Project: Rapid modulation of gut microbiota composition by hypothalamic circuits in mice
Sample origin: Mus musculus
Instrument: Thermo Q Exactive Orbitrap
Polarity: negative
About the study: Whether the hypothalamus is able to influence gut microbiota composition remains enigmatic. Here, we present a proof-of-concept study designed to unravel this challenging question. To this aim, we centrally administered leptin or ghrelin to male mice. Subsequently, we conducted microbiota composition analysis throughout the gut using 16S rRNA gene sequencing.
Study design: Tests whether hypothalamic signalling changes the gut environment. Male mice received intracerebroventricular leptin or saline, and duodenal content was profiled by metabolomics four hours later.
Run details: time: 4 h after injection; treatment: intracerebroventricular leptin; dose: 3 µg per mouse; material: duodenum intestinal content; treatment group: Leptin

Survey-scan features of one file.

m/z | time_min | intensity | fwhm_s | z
182.9814 | 3.79 | 3.4e5 | 134 | -
304.0972 | 3.79 | 2.6e5 | 20 | 1
176.0033 | 3.79 | 8.3e4 | 23 | -
403.1609 | 3.79 | 6.4e4 | 20 | -
137.0255 | 3.79 | 3.8e4 | 52 | -
133.9965 | 3.79 | 2.9e4 | 46 | -
498.3053 | 3.84 | 5.9e5 | 39 | -
283.0821 | 3.84 | 1.9e5 | 16 | -
340.0742 | 3.84 | 9.3e4 | 16 | -
803.3952 | 3.84 | 5.8e4 | 13 | -
335.1352 | 3.84 | 4.5e4 | 16 | -
164.8373 | 3.84 | 2.8e4 | 30 | -
91.0016 | 3.90 | 6.0e5 | 65 | -
258.9913 | 3.90 | 8.2e4 | 26 | -
112.9826 | 3.90 | 5.2e4 | 19 | -
306.1016 | 3.95 | 1.2e5 | 23 | -
647.3439 | 3.95 | 1.0e5 | 26 | -
183.0568 | 3.95 | 6.0e4 | 98 | -
90.9889 | 3.95 | 4.5e4 | 187 | -
201.0235 | 4.01 | 2.7e5 | 16 | -
80.9656 | 4.01 | 1.6e5 | 16 | -
498.2407 | 4.01 | 1.3e5 | 33 | -
498.3497 | 4.01 | 1.2e5 | 29 | -
194.9976 | 4.01 | 1.1e5 | 16 | -
124.8263 | 4.01 | 6.7e4 | 33 | -
313.0863 | 4.01 | 6.1e4 | 19 | -
334.0970 | 4.01 | 5.8e4 | 29 | -
171.0787 | 4.01 | 5.0e4 | 127 | -
304.0867 | 4.01 | 3.0e4 | 33 | -
70.9485 | 4.01 | 2.9e4 | 39 | -
91.0017 | 4.06 | 5.8e5 | 23 | -
498.2518 | 4.06 | 4.7e5 | 19 | -
124.5756 | 4.06 | 2.7e5 | 33 | -
90.9810 | 4.06 | 1.5e5 | 33 | -
502.2900 | 4.06 | 1.4e5 | 29 | -
337.0390 | 4.06 | 1.1e5 | 19 | -
479.1490 | 4.06 | 7.9e4 | 19 | -
277.5073 | 4.06 | 5.1e4 | 39 | -
498.3388 | 4.11 | 2.2e5 | 36 | -
91.0168 | 4.11 | 3.3e4 | 39 | -
79.9566 | 4.11 | 3.1e4 | 55 | -
91.9908 | 4.17 | 1.5e5 | 36 | -
484.2736 | 4.17 | 1.4e5 | 29 | 1
226.0031 | 4.17 | 1.2e5 | 13 | -
329.0307 | 4.17 | 1.2e5 | 16 | -
394.1543 | 4.17 | 1.2e5 | 16 | -
128.0704 | 4.22 | 1.0e5 | 16 | -
209.0672 | 4.22 | 9.8e4 | 39 | -
212.0029 | 4.28 | 7.2e5 | 13 | -
666.1635 | 4.28 | 3.0e4 | 92 | -
515.2669 | 4.33 | 7.5e5 | 16 | 1
182.9975 | 4.33 | 2.9e5 | 78 | -
173.0575 | 4.33 | 1.8e5 | 20 | -
556.3324 | 4.33 | 1.6e5 | 16 | -
91.9913 | 4.33 | 1.2e5 | 39 | -
716.3818 | 4.33 | 7.6e4 | 16 | -
304.0631 | 4.39 | 5.2e5 | 13 | -
259.0933 | 4.39 | 5.1e5 | 13 | -
208.0290 | 4.39 | 4.3e5 | 13 | -
266.0891 | 4.39 | 3.4e5 | 13 | -
280.0783 | 4.39 | 2.7e5 | 13 | -
103.0047 | 4.39 | 2.2e5 | 49 | -
253.0599 | 4.39 | 1.9e5 | 16 | -
167.0360 | 4.39 | 1.5e5 | 13 | -
91.0282 | 4.39 | 1.4e5 | 33 | -
528.2626 | 4.39 | 1.4e5 | 26 | -
261.1089 | 4.39 | 1.1e5 | 13 | -
206.0465 | 4.39 | 1.1e5 | 20 | -
380.0821 | 4.39 | 1.0e5 | 13 | -
769.5049 | 4.39 | 9.5e4 | 36 | -
766.3920 | 4.39 | 8.2e4 | 13 | -
373.1731 | 4.39 | 6.8e4 | 20 | -
191.0571 | 4.39 | 5.5e4 | 33 | -
121.0308 | 4.39 | 5.3e4 | 82 | -
310.1773 | 4.39 | 5.2e4 | 20 | -
179.0360 | 4.39 | 5.1e4 | 39 | -
210.0447 | 4.39 | 4.1e4 | 13 | -
229.0889 | 4.39 | 4.1e4 | 59 | -
148.0251 | 4.39 | 3.6e4 | 26 | -
329.1028 | 4.44 | 5.4e5 | 20 | 1
218.0674 | 4.44 | 4.1e5 | 13 | -
521.2382 | 4.44 | 2.6e5 | 20 | 1
186.0781 | 4.44 | 1.2e5 | 20 | -
183.0052 | 4.44 | 1.2e5 | 23 | -
439.1611 | 4.44 | 1.0e5 | 20 | -
771.5209 | 4.44 | 8.6e4 | 23 | 1
279.9954 | 4.50 | 6.4e5 | 16 | -
773.5368 | 4.50 | 5.5e5 | 20 | 1
775.5513 | 4.50 | 2.7e5 | 26 | 1
228.9851 | 4.50 | 2.1e5 | 66 | -
90.9813 | 4.50 | 1.6e5 | 59 | -
130.0522 | 4.50 | 1.4e5 | 20 | -
251.0596 | 4.50 | 1.3e5 | 20 | -
195.9931 | 4.50 | 7.9e4 | 13 | -
376.1188 | 4.50 | 7.1e4 | 13 | -
508.2224 | 4.50 | 4.3e4 | 13 | -
487.2368 | 4.50 | 4.1e4 | 23 | -
416.1930 | 4.50 | 3.2e4 | 20 | -
274.0233 | 4.50 | 3.0e4 | 49 | -
88.9886 | 4.50 | 2.6e4 | 29 | -
337.0388 | 4.55 | 4.1e5 | 19 | 1
225.0626 | 4.55 | 2.4e5 | 26 | -
288.1200 | 4.55 | 1.9e5 | 20 | -
198.0273 | 4.55 | 1.6e5 | 13 | -
156.0313 | 4.55 | 1.5e5 | 16 | -
351.1160 | 4.55 | 9.0e4 | 20 | -
324.0966 | 4.55 | 8.3e4 | 23 | -
761.5366 | 4.55 | 7.9e4 | 23 | -
203.0196 | 4.55 | 7.6e4 | 16 | -
376.1441 | 4.55 | 6.9e4 | 20 | -
143.0361 | 4.55 | 4.4e4 | 26 | -
281.9914 | 4.55 | 4.2e4 | 13 | -
481.2437 | 4.55 | 3.3e4 | 13 | -
179.0574 | 4.55 | 3.1e4 | 23 | -
396.0903 | 4.60 | 1.8e5 | 19 | -
241.0470 | 4.60 | 1.7e5 | 23 | -
290.0812 | 4.60 | 1.3e5 | 19 | -
523.2546 | 4.60 | 9.9e4 | 16 | -
135.0739 | 4.60 | 7.3e4 | 13 | -
401.1459 | 4.60 | 6.6e4 | 19 | -
277.0232 | 4.60 | 5.8e4 | 19 | -
226.0360 | 4.60 | 5.1e4 | 13 | -
649.3604 | 4.60 | 4.8e4 | 26 | -
330.0244 | 4.60 | 4.5e4 | 46 | -
151.9999 | 4.60 | 4.3e4 | 131 | -
623.3443 | 4.60 | 4.1e4 | 23 | -
499.2730 | 4.60 | 3.9e4 | 13 | -
175.0034 | 4.60 | 3.1e4 | 26 | -
400.2794 | 4.60 | 2.6e4 | 33 | -
350.1281 | 4.66 | 1.4e5 | 33 | -
493.1426 | 4.66 | 9.5e4 | 23 | -
84.0096 | 4.66 | 8.4e4 | 59 | -
296.0810 | 4.66 | 6.8e4 | 20 | -
186.0420 | 4.66 | 5.9e4 | 23 | -
721.5028 | 4.66 | 4.8e4 | 23 | -
205.0359 | 4.66 | 3.8e4 | 52 | -
308.0812 | 4.66 | 3.7e4 | 19 | -
83.0600 | 4.66 | 3.6e4 | 19 | -
136.8928 | 4.66 | 3.4e4 | 56 | -
339.2002 | 4.66 | 3.2e4 | 46 | -
119.0362 | 4.71 | 8.3e5 | 42 | 1
131.0362 | 4.71 | 6.7e5 | 20 | -
239.0774 | 4.71 | 3.4e5 | 20 | -
263.0381 | 4.71 | 2.8e5 | 16 | -
71.0139 | 4.71 | 2.6e5 | 29 | -
113.0257 | 4.71 | 2.4e5 | 20 | -
276.9885 | 4.71 | 1.8e5 | 16 | -
278.9858 | 4.71 | 1.4e5 | 20 | -
101.0254 | 4.71 | 1.2e5 | 20 | -
240.0645 | 4.71 | 1.2e5 | 13 | -
96.9610 | 4.71 | 1.0e5 | 62 | -
170.0249 | 4.71 | 9.8e4 | 13 | -
267.0829 | 4.71 | 9.3e4 | 10 | -
156.0062 | 4.71 | 8.9e4 | 39 | -
243.9922 | 4.71 | 8.3e4 | 23 | -
112.9828 | 4.71 | 7.1e4 | 46 | -
232.0827 | 4.71 | 6.3e4 | 16 | -
531.2990 | 4.71 | 5.8e4 | 29 | -
269.0876 | 4.71 | 4.3e4 | 19 | -
160.8981 | 4.71 | 4.0e4 | 42 | -
120.9024 | 4.71 | 3.7e4 | 29 | -
152.9874 | 4.71 | 3.2e4 | 56 | -
112.0166 | 4.71 | 2.8e4 | 23 | -
391.2702 | 4.71 | 2.8e4 | 29 | -
120.0215 | 4.71 | 2.7e4 | 49 | -
291.0833 | 4.77 | 4.6e5 | 16 | 1
169.0516 | 4.77 | 4.4e5 | 49 | 1
66.0097 | 4.77 | 4.1e5 | 124 | -
245.9842 | 4.77 | 3.6e5 | 46 | -
211.0289 | 4.77 | 3.4e5 | 49 | -
83.0255 | 4.77 | 3.3e5 | 49 | -
570.3110 | 4.77 | 3.1e5 | 26 | 1
182.9977 | 4.77 | 3.1e5 | 82 | -
265.0823 | 4.77 | 2.5e5 | 13 | -
96.0099 | 4.77 | 2.3e5 | 56 | -
229.0063 | 4.77 | 2.1e5 | 118 | -
197.0436 | 4.77 | 1.8e5 | 13 | -
130.9312 | 4.77 | 1.7e5 | 59 | -
163.0622 | 4.77 | 1.3e5 | 16 | -
241.0124 | 4.77 | 1.2e5 | 29 | -
347.1349 | 4.77 | 1.2e5 | 20 | -
165.0315 | 4.77 | 1.0e5 | 59 | -
204.0885 | 4.77 | 9.7e4 | 13 | -
100.0049 | 4.77 | 9.1e4 | 39 | -
112.9912 | 4.77 | 7.3e4 | 62 | -
318.9629 | 4.77 | 6.8e4 | 42 | -
268.0307 | 4.77 | 6.6e4 | 26 | -
125.0005 | 4.77 | 6.2e4 | 59 | -
310.9317 | 4.77 | 6.1e4 | 56 | -
243.0093 | 4.77 | 5.6e4 | 46 | -
139.0160 | 4.77 | 5.3e4 | 49 | -
110.9770 | 4.77 | 5.0e4 | 39 | -
138.8614 | 4.77 | 4.9e4 | 20 | -
162.8952 | 4.77 | 4.7e4 | 23 | -
128.9609 | 4.77 | 4.7e4 | 23 | -
218.0131 | 4.77 | 4.6e4 | 26 | -
125.0369 | 4.77 | 4.4e4 | 124 | -
162.0320 | 4.77 | 4.3e4 | 55 | -
150.0023 | 4.77 | 4.3e4 | 13 | -
144.0676 | 4.77 | 3.5e4 | 16 | -
